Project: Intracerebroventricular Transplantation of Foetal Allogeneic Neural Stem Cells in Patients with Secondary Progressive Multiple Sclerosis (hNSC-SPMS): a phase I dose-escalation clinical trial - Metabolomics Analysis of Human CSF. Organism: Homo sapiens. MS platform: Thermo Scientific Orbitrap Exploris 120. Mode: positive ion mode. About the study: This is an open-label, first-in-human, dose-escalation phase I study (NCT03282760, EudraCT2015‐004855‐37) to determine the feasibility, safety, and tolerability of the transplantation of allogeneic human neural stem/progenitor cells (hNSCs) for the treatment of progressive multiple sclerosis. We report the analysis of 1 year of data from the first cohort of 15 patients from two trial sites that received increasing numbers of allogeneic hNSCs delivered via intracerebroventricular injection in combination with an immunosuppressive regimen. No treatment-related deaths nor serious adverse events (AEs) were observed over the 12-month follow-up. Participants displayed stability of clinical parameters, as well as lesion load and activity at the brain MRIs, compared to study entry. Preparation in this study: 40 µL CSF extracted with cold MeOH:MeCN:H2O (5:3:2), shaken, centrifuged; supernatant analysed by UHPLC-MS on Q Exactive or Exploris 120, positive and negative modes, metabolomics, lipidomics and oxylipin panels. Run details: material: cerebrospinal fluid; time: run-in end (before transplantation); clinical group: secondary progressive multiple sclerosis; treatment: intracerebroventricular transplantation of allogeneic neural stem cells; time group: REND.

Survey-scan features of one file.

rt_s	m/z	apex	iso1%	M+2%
144	153.113	4.8e4	-	-
144	177.040	4.8e4	-	-
144	434.170	4.4e4	-	-
144	80.948	4.4e4	-	-
144	169.052	4.0e4	-	-
144	179.093	3.9e4	-	-
144	82.053	3.9e4	-	-
144	264.090	3.8e4	-	-
144	300.061	3.6e4	-	-
145	373.295	4.8e5	25	-
145	463.264	4.4e5	24	-
145	599.240	1.2e5	-	-
145	667.227	8.9e4	-	-
145	735.214	8.7e4	-	-
145	299.258	4.6e4	-	-
145	383.204	4.4e5	17	-
145	407.102	3.2e5	25	-
145	221.084	1.3e5	-	-
145	361.222	5.7e4	-	-
145	240.095	5.1e4	-	-
145	555.080	3.8e5	34	19
145	239.095	2.7e5	-	-
145	509.074	1.6e5	-	-
145	926.249	1.6e5	78	70
145	367.245	1.5e5	-	-
145	444.308	1.0e5	-	-
145	913.198	9.4e4	80	50
145	489.220	4.4e4	-	-
146	912.198	9.8e4	-	-
146	558.135	4.4e5	-	-
146	631.078	3.4e5	48	29
146	567.061	2.8e5	39	29
146	585.072	2.5e5	41	27
146	653.060	1.9e5	43	30
146	560.132	1.7e5	-	-
146	777.233	1.1e5	79	-
146	195.102	5.8e4	-	-
146	495.022	5.5e4	-	-
146	355.070	2.3e5	-	-
146	632.154	1.9e5	-	-
146	583.093	1.6e5	38	-
146	373.081	8.9e4	-	-
146	524.115	6.1e4	-	-
146	391.091	5.5e4	-	-
146	597.116	5.0e4	-	-
146	691.044	3.9e4	-	-
146	634.151	1.3e5	-	-
146	322.272	1.2e5	24	-
146	282.279	8.7e4	-	-
147	83.060	1.6e5	-	-
147	635.148	9.1e4	43	-
147	628.195	7.5e4	-	-
147	279.159	4.7e5	15	-
147	111.020	2.8e5	-	-
147	149.023	1.8e5	-	-
147	776.233	1.6e5	-	-
147	301.141	1.2e5	-	-
147	791.249	9.3e4	-	-
147	773.074	6.6e4	54	48
147	489.340	4.9e4	-	-
147	768.118	3.8e4	-	-
147	445.314	1.1e5	-	-
147	205.086	4.8e4	-	-
147	349.235	4.1e4	-	-
147	577.085	1.8e5	34	36
147	103.956	1.4e5	-	-
147	567.062	1.3e5	-	-
147	631.078	1.1e5	-	-
147	653.060	1.0e5	-	-
147	584.187	1.0e5	57	31
147	585.072	9.1e4	-	-
147	116.144	3.7e4	-	-
148	521.118	6.5e5	40	24
148	401.287	3.5e5	23	-
148	790.249	1.2e5	-	-
148	792.247	8.1e4	-	-
148	396.332	4.8e4	-	-
148	88.112	4.7e4	-	-
148	291.230	4.6e4	-	-
148	702.214	2.2e5	64	49
148	555.080	8.3e4	-	-
148	491.063	8.0e4	-	-
148	352.306	5.0e4	-	-
148	390.322	6.2e5	25	-
148	463.264	4.3e5	27	-
148	357.261	4.0e5	19	-
148	599.239	1.6e5	23	-
148	411.251	1.0e5	-	-
148	667.227	9.2e4	-	-
148	418.353	7.9e4	-	-
148	735.214	7.4e4	-	-
148	291.253	4.1e4	-	-
148	531.252	3.4e4	-	-
148	313.235	6.0e5	16	-
148	269.209	1.5e5	14	-
148	547.059	1.4e5	39	23
148	326.378	9.8e4	25	-
148	261.131	6.0e4	-	-
148	393.156	5.8e4	-	-
148	208.206	5.3e4	-	-
148	803.201	5.1e4	-	-
148	372.882	4.2e4	-	-
148	229.141	4.2e4	-	-
148	931.227	3.7e4	-	-
149	80.050	3.9e5	-	-
149	501.108	3.8e5	31	24
149	795.204	3.2e5	65	40
149	349.129	9.7e4	-	-
149	723.144	5.1e4	-	-
149	447.099	4.8e4	-	-
149	367.246	4.4e4	-	-
149	793.246	4.0e4	-	-
149	724.144	4.0e4	64	-
149	459.236	6.0e4	-	-
149	103.956	1.3e5	-	-
149	399.272	8.8e4	-	-
149	479.081	8.0e4	-	-
149	320.256	3.7e4	-	-
150	226.159	4.4e5	18	-
150	371.183	3.6e5	22	-
150	564.296	1.9e5	41	-
150	585.225	5.3e4	-	-
150	811.178	4.2e4	57	47
150	623.075	3.4e4	-	-
150	592.327	8.0e4	48	-
150	495.254	5.3e4	-	-
150	163.098	4.1e4	-	-
150	427.267	2.3e5	23	-
150	523.183	2.3e5	33	-
150	140.082	4.8e4	-	-
151	85.076	2.3e5	-	-
151	283.224	1.8e5	13	-
151	128.118	5.8e4	-	-
151	110.071	5.0e4	-	-
151	126.103	4.2e4	-	-
151	83.060	8.7e4	-	-
151	101.071	5.4e4	-	-
151	427.221	4.3e4	-	-
151	711.128	2.4e5	52	40
151	399.272	7.4e4	-	-
151	501.108	5.9e4	24	-
151	284.910	4.5e4	-	-
151	804.845	3.5e4	-	-
152	355.246	8.9e4	-	-
152	579.275	7.7e4	43	-
152	797.164	4.1e4	79	66
152	471.061	9.6e4	36	-
152	449.079	8.8e4	-	-
152	692.835	6.3e4	-	-
152	474.940	5.7e4	-	-
152	354.895	4.6e4	-	-
152	828.810	3.7e4	-	-
152	503.356	3.6e4	-	-
152	499.905	7.9e4	44	-
152	624.848	7.6e4	-	-
152	432.918	4.5e4	-	-
152	880.827	3.9e4	-	-
152	635.880	3.7e4	51	-
152	248.170	3.4e4	-	-
153	561.129	6.9e4	-	-
153	551.356	6.7e4	27	-
153	145.979	5.9e4	-	-
153	422.882	5.4e4	-	-
153	150.128	3.9e4	-	-
153	542.928	3.7e4	-	-
153	364.931	3.5e4	-	-
153	561.111	4.4e5	42	24
153	933.203	2.1e5	51	26
153	507.329	1.2e5	32	-
153	621.078	1.1e5	42	-
153	651.125	7.9e4	38	42
153	105.043	4.1e4	-	-
153	352.246	3.3e4	-	-
153	303.253	3.8e5	17	-
153	285.242	3.0e5	18	-
153	463.303	2.1e5	30	-
153	695.413	2.0e5	43	-
153	645.039	7.9e4	56	-
153	105.954	7.9e4	-	-
153	917.153	7.7e4	81	61
153	912.198	7.1e4	78	62
153	220.116	6.6e4	-	-
153	926.248	6.6e4	64	84
153	685.436	5.2e4	56	-
153	459.236	4.0e4	-	-
153	409.175	4.0e4	-	-
153	623.057	3.0e5	47	36
153	419.277	2.9e5	22	-
153	618.102	2.7e5	45	32
153	691.044	2.4e5	43	33
153	103.956	1.6e5	-	-
153	713.027	1.1e5	53	-
153	399.214	6.2e4	-	-
153	781.014	5.8e4	51	-
153	373.295	4.3e4	-	-
154	523.183	4.5e4	26	-
154	857.185	3.9e4	72	55
154	450.078	3.8e4	-	-
154	414.321	3.4e4	-	-
154	375.251	2.5e5	29	-
154	363.251	1.7e5	25	-
154	612.200	1.4e5	50	33
154	539.048	1.3e5	39	-
154	617.156	1.2e5	52	33
154	431.068	1.2e5	-	-
154	637.109	9.6e4	60	35
154	493.043	9.1e4	-	-
154	841.155	5.3e4	85	-
154	632.154	3.6e4	-	-
154	124.087	4.6e5	-	-
154	113.071	3.4e5	-	-
154	313.274	6.4e4	-	-
155	443.240	1.7e5	-	-
155	150.044	2.8e5	-	-
155	415.303	2.3e5	-	-
155	225.043	1.3e5	-	-
155	355.070	6.2e5	34	21
155	543.072	6.1e5	-	-
155	449.113	6.1e5	21	-
155	168.055	5.9e5	-	-
155	770.852	4.2e5	-	-
155	484.151	3.7e5	-	-
155	508.189	3.6e5	32	-
155	177.040	3.4e5	-	-
155	545.069	3.2e5	-	-
155	191.071	3.0e5	-	-
155	270.978	2.9e5	-	-
155	517.050	2.8e5	-	-
155	713.107	2.7e5	50	-
155	301.059	2.6e5	-	-
155	73.047	2.4e5	-	-
155	906.826	2.2e5	-	-
155	207.033	2.1e5	-	-
155	375.095	1.7e5	-	-
155	338.109	1.7e5	-	-
155	469.083	1.6e5	-	-
155	147.064	1.5e5	-	-
155	757.062	1.5e5	-	-
155	249.058	1.5e5	-	-
155	622.088	1.4e5	-	-
155	282.051	1.4e5	-	-
155	121.403	1.3e5	-	-
155	174.040	1.1e5	-	-
155	147.066	1.0e5	-	-
155	217.105	1.0e5	-	-
155	250.056	8.6e4	-	-
156	322.078	6.4e5	25	22
156	327.251	5.5e5	-	-
156	300.061	3.0e5	-	-
156	264.090	2.3e5	-	-
156	301.076	2.0e5	-	-
156	242.074	1.4e5	-	-
156	567.892	1.2e5	-	-
156	361.178	2.3e5	-	-
156	140.068	2.1e5	-	-
156	437.194	6.0e5	-	-
156	634.877	5.6e5	-	-
156	702.864	5.5e5	-	-
156	303.253	4.7e5	18	-
156	285.242	3.9e5	-	-
156	632.154	2.7e5	-	-
156	934.204	2.4e5	-	-
156	685.436	1.9e5	69	-
156	556.860	1.8e5	-	-
156	325.235	1.8e5	-	-
156	395.277	1.5e5	-	-
156	692.835	1.5e5	-	-
156	917.153	1.4e5	-	-
156	737.503	1.2e5	-	-
156	409.175	8.9e4	-	-
156	220.116	8.7e4	-	-
156	633.347	8.3e4	-	-
156	427.220	7.4e4	-	-
156	284.331	4.7e4	-	-
157	624.848	1.1e5	-	-
157	413.090	1.0e5	-	-
157	760.823	7.6e4	-	-
157	88.112	6.4e4	-	-
157	842.155	5.6e4	68	-
157	936.201	4.1e4	-	-
157	270.279	6.6e5	18	-
157	113.071	6.2e5	-	-
157	83.060	5.5e5	-	-
157	561.111	3.5e5	37	23
157	121.966	3.4e5	-	-
157	87.092	3.4e5	-	-
157	283.224	1.8e5	-	-
157	111.020	1.4e5	-	-
157	676.865	1.2e5	-	-
157	776.233	1.1e5	79	52
157	105.954	8.4e4	-	-
157	880.828	7.4e4	-	-
157	88.076	7.3e4	-	-
157	406.953	6.5e4	-	-
157	556.156	6.2e4	-	-
157	84.081	5.5e4	-	-
157	694.481	5.4e4	-	-
157	617.155	5.4e4	55	-
157	399.214	5.0e4	-	-
157	513.108	4.6e4	-	-
157	771.855	4.2e4	-	-
157	649.450	2.2e5	41	-
157	311.219	1.1e5	-	-
157	304.894	8.5e4	-	-
157	784.186	8.2e4	48	-
157	688.521	7.8e4	-	-
157	424.312	6.3e4	-	-
157	110.522	5.5e4	-	-
157	804.845	5.2e4	-	-
157	558.857	5.1e4	-	-
157	424.272	4.9e4	-	-
157	337.075	3.3e4	-	-
157	124.087	5.4e5	-	-
157	679.418	5.0e5	43	11
157	545.080	4.1e5	37	21
157	101.071	1.5e5	-	-
157	644.495	1.3e5	31	-
157	540.124	1.0e5	-	-
157	158.096	7.8e4	-	-
157	674.463	7.5e4	-	-
157	199.169	7.0e4	-	-
157	541.124	6.1e4	-	-
157	523.098	5.2e4	-	-
157	747.407	4.7e4	-	-
157	797.162	3.6e4	-	-
158	123.964	2.4e5	-	-
158	657.112	1.4e5	47	33
158	171.149	6.1e4	-	-
158	521.118	5.6e4	-	-
158	229.141	5.0e4	-	-
158	311.126	4.5e4	-	-
158	110.020	5.6e5	-	-
158	711.128	4.8e5	54	43
158	605.424	4.0e5	33	7
158	355.070	3.8e5	-	-
158	633.151	2.7e5	60	-
158	102.128	2.6e5	-	-
158	613.148	2.4e5	50	33
158	651.104	2.1e5	52	39
158	373.081	1.3e5	-	-
158	69.045	1.1e5	-	-
158	658.206	1.1e5	-	-
158	447.100	7.1e4	-	-
158	357.067	5.9e4	-	-
158	706.173	5.2e4	-	-
158	629.098	4.4e4	-	-
158	232.170	4.1e4	-	-
158	645.093	3.9e4	-	-
158	522.118	3.7e4	-	-
158	572.150	3.5e4	-	-
158	103.956	1.9e5	-	-
158	113.964	4.3e4	-	-
158	556.442	3.8e5	26	7
158	562.401	2.3e5	14	-
158	600.469	2.2e5	32	-
158	423.308	2.1e5	-	-
158	248.170	5.1e4	-	-
158	130.533	3.8e4	-	-
158	577.105	3.4e4	-	-
159	727.275	6.2e5	32	9
159	700.314	5.1e5	39	-
159	795.263	2.0e5	38	-
159	682.364	1.8e5	36	-
159	863.250	1.5e5	-	-
159	713.107	1.4e5	-	-
159	931.236	7.6e4	-	-
159	145.979	6.8e4	-	-
159	638.110	6.6e4	-	-
159	632.154	6.2e4	-	-
159	680.348	5.0e4	-	-
159	109.023	3.7e4	-	-
159	105.043	7.4e4	-	-
159	710.395	5.7e4	-	-
159	110.522	5.0e4	-	-
160	399.214	4.0e4	-	-
160	512.416	4.6e5	30	5
160	595.137	4.3e5	52	37
160	613.148	2.0e5	-	-
160	128.118	2.0e5	-	-
160	657.112	1.5e5	68	48
160	126.103	1.1e5	-	-
160	111.092	9.7e4	-	-
160	615.144	8.9e4	-	-
160	153.113	6.1e4	-	-
160	112.087	5.8e4	-	-
160	725.098	4.0e4	-	-
160	651.104	3.5e5	47	40
160	87.092	1.7e5	-	-
160	828.810	4.8e4	-	-
160	872.832	3.5e4	-	-
160	468.390	4.5e5	24	-
160	931.205	4.4e5	94	70
160	123.079	4.3e5	-	-
160	85.076	4.1e5	-	-
160	83.060	3.5e5	-	-
160	140.082	1.7e5	-	-
160	163.098	1.2e5	-	-
160	101.071	1.0e5	-	-
160	110.071	9.8e4	-	-
160	926.249	7.7e4	66	59
